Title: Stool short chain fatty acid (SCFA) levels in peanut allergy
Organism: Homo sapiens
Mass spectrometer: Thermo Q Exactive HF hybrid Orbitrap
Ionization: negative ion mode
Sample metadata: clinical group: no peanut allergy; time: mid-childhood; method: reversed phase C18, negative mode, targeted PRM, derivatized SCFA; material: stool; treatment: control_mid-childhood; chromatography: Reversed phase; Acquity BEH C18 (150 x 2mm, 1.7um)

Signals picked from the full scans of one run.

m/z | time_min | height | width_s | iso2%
321.1317 | 8.62 | 3.5e4 | 9 | -
302.1373 | 8.62 | 3.4e4 | 10 | -
345.1320 | 8.62 | 3.2e4 | 6 | -
357.1432 | 8.62 | 3.1e4 | 4 | -
337.1534 | 8.62 | 3.0e4 | 2 | -
266.1049 | 8.62 | 4.0e4 | 7 | -
296.1002 | 8.62 | 3.7e4 | 7 | -
322.1423 | 8.62 | 3.7e4 | 2 | -
305.1370 | 8.62 | 3.7e4 | 6 | -
310.1164 | 8.62 | 3.5e4 | 13 | -
210.0993 | 8.62 | 3.4e4 | 3 | -
180.0884 | 8.62 | 3.1e4 | 6 | -
174.0495 | 8.63 | 3.8e4 | 13 | -
258.9160 | 8.64 | 3.6e4 | 3 | -
251.0900 | 8.65 | 3.3e4 | 5 | -
199.0831 | 8.65 | 3.1e4 | 2 | -
266.0795 | 8.65 | 4.2e4 | 31 | -
356.1480 | 8.65 | 3.3e4 | 8 | -
261.0742 | 8.66 | 4.1e4 | 37 | -
163.0983 | 8.66 | 3.5e4 | 3 | -
236.9294 | 8.66 | 3.1e4 | 2 | -
195.9766 | 8.66 | 3.4e4 | 4 | -
213.0628 | 8.66 | 3.4e4 | 2 | -
215.0338 | 8.66 | 3.1e4 | 5 | -
232.9145 | 8.66 | 2.8e4 | 3 | -
200.0825 | 8.67 | 3.1e4 | 12 | -
280.1317 | 8.67 | 3.1e4 | 7 | -
357.1432 | 8.67 | 3.0e4 | 1 | -
324.1325 | 8.67 | 3.0e4 | 2 | -
230.0784 | 8.67 | 2.8e4 | 3 | -
202.0816 | 8.68 | 3.6e4 | 10 | -
212.9827 | 8.68 | 3.4e4 | 8 | -
180.0884 | 8.68 | 3.4e4 | 18 | -
344.1115 | 8.68 | 3.2e4 | 4 | -
362.1487 | 8.68 | 3.2e4 | 7 | -
199.0388 | 8.68 | 3.2e4 | 10 | -
249.0741 | 8.68 | 2.8e4 | 3 | -
344.1479 | 8.69 | 3.6e4 | 5 | -
345.1319 | 8.69 | 3.3e4 | 3 | -
260.0902 | 8.70 | 4.7e4 | 17 | -
268.1055 | 8.70 | 4.6e4 | 18 | -
191.0762 | 8.70 | 4.3e4 | 11 | -
300.1103 | 8.70 | 4.2e4 | 6 | -
341.1482 | 8.70 | 4.1e4 | 20 | -
151.0253 | 8.70 | 4.0e4 | 9 | -
381.1433 | 8.70 | 4.0e4 | 3 | -
311.1013 | 8.70 | 4.0e4 | 12 | -
227.0574 | 8.70 | 3.9e4 | 17 | -
358.1273 | 8.70 | 3.9e4 | 14 | -
262.0847 | 8.70 | 3.9e4 | 3 | -
305.1370 | 8.70 | 3.8e4 | 6 | -
308.1003 | 8.70 | 3.6e4 | 5 | -
186.0436 | 8.70 | 3.6e4 | 14 | -
357.1432 | 8.70 | 3.6e4 | 3 | -
322.1423 | 8.70 | 3.4e4 | 2 | -
188.0673 | 8.70 | 3.4e4 | 2 | -
337.1535 | 8.70 | 3.3e4 | 2 | -
251.0687 | 8.70 | 4.7e4 | 8 | -
259.0839 | 8.70 | 4.2e4 | 19 | -
213.0628 | 8.70 | 4.0e4 | 7 | -
163.0252 | 8.70 | 4.0e4 | 4 | -
199.0826 | 8.70 | 3.8e4 | 13 | -
189.0606 | 8.70 | 3.8e4 | 5 | -
349.1170 | 8.70 | 3.8e4 | 7 | -
255.1101 | 8.70 | 3.7e4 | 15 | -
170.0352 | 8.70 | 3.6e4 | 11 | -
326.1011 | 8.70 | 3.5e4 | 3 | -
279.1213 | 8.70 | 3.3e4 | 4 | -
273.0744 | 8.70 | 3.0e4 | 4 | -
259.1313 | 8.70 | 2.9e4 | 3 | -
290.1010 | 8.70 | 2.9e4 | 5 | -
171.0403 | 8.71 | 3.1e4 | 3 | -
323.1012 | 8.71 | 3.1e4 | 3 | -
236.9294 | 8.71 | 3.0e4 | 2 | -
352.1168 | 8.71 | 2.8e4 | 3 | -
238.1098 | 8.72 | 3.4e4 | 7 | -
251.0900 | 8.72 | 2.9e4 | 4 | -
329.1370 | 8.73 | 4.2e4 | 14 | -
369.1432 | 8.73 | 4.2e4 | 22 | -
367.1275 | 8.73 | 3.6e4 | 8 | -
191.0192 | 8.73 | 3.1e4 | 4 | -
195.9766 | 8.74 | 3.6e4 | 4 | -
324.1326 | 8.74 | 2.3e4 | 5 | -
378.1436 | 8.76 | 2.9e4 | 2 | -
254.0686 | 8.77 | 3.5e4 | 17 | -
198.0669 | 8.78 | 4.1e4 | 5 | -
291.0849 | 8.78 | 3.1e4 | 3 | -
326.1010 | 8.78 | 4.2e4 | 11 | -
262.0848 | 8.78 | 3.0e4 | 2 | -
344.1115 | 8.78 | 2.9e4 | 2 | -
344.1478 | 8.79 | 2.9e4 | 2 | -
366.1433 | 8.80 | 3.1e4 | 2 | -
455.0939 | 8.81 | 3.3e4 | 3 | -
229.1205 | 8.81 | 2.6e4 | 2 | -
316.9480 | 8.81 | 2.4e4 | 3 | -
195.9766 | 8.82 | 3.3e4 | 3 | -
423.0829 | 8.82 | 3.2e4 | 3 | -
178.9483 | 8.82 | 2.6e4 | 3 | -
258.9160 | 8.82 | 3.7e4 | 10 | -
232.9146 | 8.82 | 3.4e4 | 4 | -
275.9188 | 8.82 | 3.0e4 | 3 | -
178.9771 | 8.82 | 3.0e4 | 4 | -
256.1032 | 8.83 | 3.4e4 | 4 | -
185.0664 | 8.83 | 3.2e4 | 8 | -
281.1268 | 8.83 | 3.1e4 | 8 | -
167.0355 | 8.84 | 4.0e4 | 32 | -
189.0606 | 8.84 | 3.5e4 | 8 | -
321.1319 | 8.84 | 3.1e4 | 3 | -
304.1166 | 8.84 | 4.2e4 | 4 | -
213.0628 | 8.84 | 3.3e4 | 2 | -
301.1169 | 8.84 | 3.1e4 | 5 | -
212.9826 | 8.85 | 3.6e4 | 12 | -
174.0246 | 8.85 | 2.9e4 | 11 | -
195.9766 | 8.86 | 3.5e4 | 5 | -
170.0352 | 8.87 | 4.2e4 | 4 | -
279.1213 | 8.87 | 3.9e4 | 5 | -
263.1151 | 8.87 | 3.8e4 | 3 | -
346.1271 | 8.87 | 3.8e4 | 14 | -
269.0896 | 8.87 | 3.7e4 | 7 | -
263.0789 | 8.87 | 3.6e4 | 10 | -
175.0507 | 8.87 | 3.5e4 | 9 | -
218.0569 | 8.87 | 3.0e4 | 2 | -
229.1093 | 8.87 | 2.9e4 | 3 | -
300.1105 | 8.87 | 2.9e4 | 1 | -
199.0827 | 8.87 | 3.9e4 | 2 | -
319.1064 | 8.87 | 3.6e4 | 2 | -
238.1097 | 8.87 | 3.3e4 | 6 | -
202.0816 | 8.87 | 3.1e4 | 5 | -
254.0686 | 8.88 | 4.4e4 | 9 | -
191.0762 | 8.88 | 4.1e4 | 6 | -
318.1214 | 8.88 | 3.6e4 | 11 | -
295.1313 | 8.88 | 3.5e4 | 6 | -
209.0829 | 8.88 | 3.4e4 | 2 | -
241.0499 | 8.88 | 3.7e4 | 8 | -
280.1317 | 8.88 | 3.0e4 | 4 | -
198.0415 | 8.89 | 4.2e4 | 23 | -
334.1169 | 8.89 | 3.3e4 | 4 | -
191.0192 | 8.89 | 3.3e4 | 11 | -
337.1534 | 8.89 | 3.1e4 | 4 | -
345.1320 | 8.89 | 3.1e4 | 3 | -
227.0574 | 8.90 | 3.4e4 | 8 | -
381.1433 | 8.91 | 3.4e4 | 4 | -
251.0687 | 8.91 | 4.0e4 | 7 | -
332.1115 | 8.91 | 3.9e4 | 4 | -
378.1435 | 8.91 | 3.7e4 | 7 | -
356.1479 | 8.91 | 3.7e4 | 6 | -
281.0795 | 8.91 | 3.5e4 | 9 | -
340.1528 | 8.91 | 3.2e4 | 4 | -
229.1093 | 8.93 | 3.3e4 | 2 | -
321.1318 | 8.93 | 3.6e4 | 4 | -
225.0549 | 8.93 | 3.1e4 | 4 | -
239.9029 | 8.93 | 2.8e4 | 3 | -
183.0769 | 8.95 | 2.9e4 | 2 | -
318.1213 | 8.96 | 4.1e4 | 6 | -
305.1369 | 8.96 | 4.0e4 | 10 | -
151.0252 | 8.96 | 3.5e4 | 7 | -
279.0850 | 8.96 | 3.2e4 | 4 | -
173.9255 | 8.97 | 3.6e4 | 3 | -
199.0830 | 8.98 | 4.1e4 | 6 | -
325.1845 | 8.98 | 4.1e4 | 30 | -
199.0388 | 8.98 | 3.8e4 | 7 | -
231.0631 | 8.98 | 3.5e4 | 2 | -
195.9766 | 8.98 | 3.4e4 | 2 | -
337.1534 | 8.99 | 3.4e4 | 3 | -
315.1326 | 8.99 | 3.5e4 | 2 | -
186.0436 | 8.99 | 3.5e4 | 7 | -
341.1118 | 9.00 | 4.3e4 | 6 | -
241.0499 | 9.00 | 3.8e4 | 4 | -
175.0507 | 9.00 | 3.4e4 | 8 | -
259.1314 | 9.01 | 4.7e4 | 5 | -
321.1318 | 9.01 | 4.6e4 | 5 | -
238.1097 | 9.01 | 4.5e4 | 7 | -
255.1102 | 9.01 | 4.2e4 | 5 | -
182.0928 | 9.01 | 4.2e4 | 13 | -
229.0921 | 9.01 | 4.1e4 | 7 | -
310.1165 | 9.01 | 4.0e4 | 18 | -
212.9827 | 9.01 | 3.7e4 | 8 | -
209.0829 | 9.01 | 3.7e4 | 5 | -
213.0540 | 9.01 | 3.7e4 | 3 | -
305.1370 | 9.02 | 4.5e4 | 5 | -
229.1093 | 9.02 | 3.9e4 | 5 | -
292.1319 | 9.02 | 3.7e4 | 3 | -
180.0884 | 9.02 | 3.7e4 | 4 | -
262.0848 | 9.02 | 3.6e4 | 4 | -
225.0549 | 9.02 | 3.6e4 | 3 | -
303.1113 | 9.02 | 3.1e4 | 3 | -
299.1010 | 9.03 | 3.6e4 | 3 | -
221.0871 | 9.03 | 3.3e4 | 5 | -
173.9255 | 9.04 | 2.7e4 | 2 | -
205.0919 | 9.05 | 3.6e4 | 3 | -
164.9562 | 9.05 | 3.6e4 | 4 | -
156.0308 | 9.06 | 4.7e4 | 3 | -
372.1430 | 9.06 | 3.5e4 | 2 | -
345.1320 | 9.07 | 3.3e4 | 2 | -
281.1268 | 9.08 | 3.9e4 | 10 | -
344.1115 | 9.10 | 3.7e4 | 8 | -
350.1485 | 9.12 | 4.5e4 | 17 | -
268.1318 | 9.12 | 4.1e4 | 5 | -
160.0871 | 9.13 | 4.8e4 | 10 | -
214.0923 | 9.13 | 4.8e4 | 3 | -
